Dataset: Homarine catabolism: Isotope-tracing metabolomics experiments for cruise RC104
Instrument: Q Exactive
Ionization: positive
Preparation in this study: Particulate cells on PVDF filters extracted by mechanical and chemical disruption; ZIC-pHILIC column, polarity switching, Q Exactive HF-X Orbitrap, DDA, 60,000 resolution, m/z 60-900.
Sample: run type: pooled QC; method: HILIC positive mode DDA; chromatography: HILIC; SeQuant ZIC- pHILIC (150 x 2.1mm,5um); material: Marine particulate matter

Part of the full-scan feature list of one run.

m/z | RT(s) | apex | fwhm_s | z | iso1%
242.9771 | 913 | 1.7e4 | 51 | - | -
281.9199 | 913 | 1.6e4 | 27 | - | -
458.8607 | 913 | 1.3e4 | 26 | - | -
360.8933 | 913 | 1.1e4 | 42 | - | -
396.3947 | 913 | 9.9e3 | 99 | - | -
320.9733 | 913 | 8.7e3 | 22 | - | -
142.0038 | 913 | 7.9e3 | 36 | - | -
166.0145 | 914 | 1.2e4 | 38 | - | -
274.9321 | 915 | 1.9e4 | 55 | - | -
373.9491 | 915 | 6.9e3 | 41 | - | -
400.8857 | 915 | 6.4e3 | 36 | - | -
395.9153 | 917 | 9.0e3 | 25 | - | -
304.9957 | 917 | 8.5e3 | 26 | - | -
301.9784 | 917 | 7.0e3 | 17 | - | -
240.9565 | 918 | 5.3e4 | 71 | - | -
303.9018 | 918 | 1.4e4 | 33 | - | -
343.9709 | 918 | 9.1e3 | 65 | - | -
138.0275 | 918 | 7.4e3 | 66 | - | -
299.9811 | 920 | 4.6e4 | 69 | - | -
284.9670 | 920 | 9.6e3 | 72 | - | -
158.9861 | 920 | 9.2e3 | 54 | - | -
304.9773 | 920 | 7.9e3 | 27 | - | -
286.0010 | 920 | 7.6e3 | 68 | - | -
103.0870 | 921 | 1.7e4 | 56 | - | -
401.9198 | 921 | 1.2e4 | 32 | - | -
344.9159 | 923 | 8.7e3 | 18 | - | -
115.5574 | 923 | 6.9e3 | 23 | - | -
364.9448 | 924 | 2.1e4 | 59 | - | -
442.8836 | 924 | 1.2e4 | 33 | - | -
319.8795 | 924 | 8.4e3 | 39 | - | -
201.9632 | 924 | 6.6e3 | 41 | - | -
284.0036 | 926 | 2.2e4 | 65 | - | -
193.1336 | 926 | 6.8e3 | 51 | - | -
282.9695 | 927 | 2.8e4 | 68 | - | -
348.9672 | 927 | 2.4e4 | 65 | - | -
297.9130 | 927 | 1.1e4 | 45 | - | -
350.9646 | 927 | 7.9e3 | 45 | - | -
135.0475 | 929 | 3.2e4 | 6 | - | -
223.9451 | 929 | 2.9e4 | 82 | - | -
239.9225 | 929 | 2.4e4 | 71 | - | -
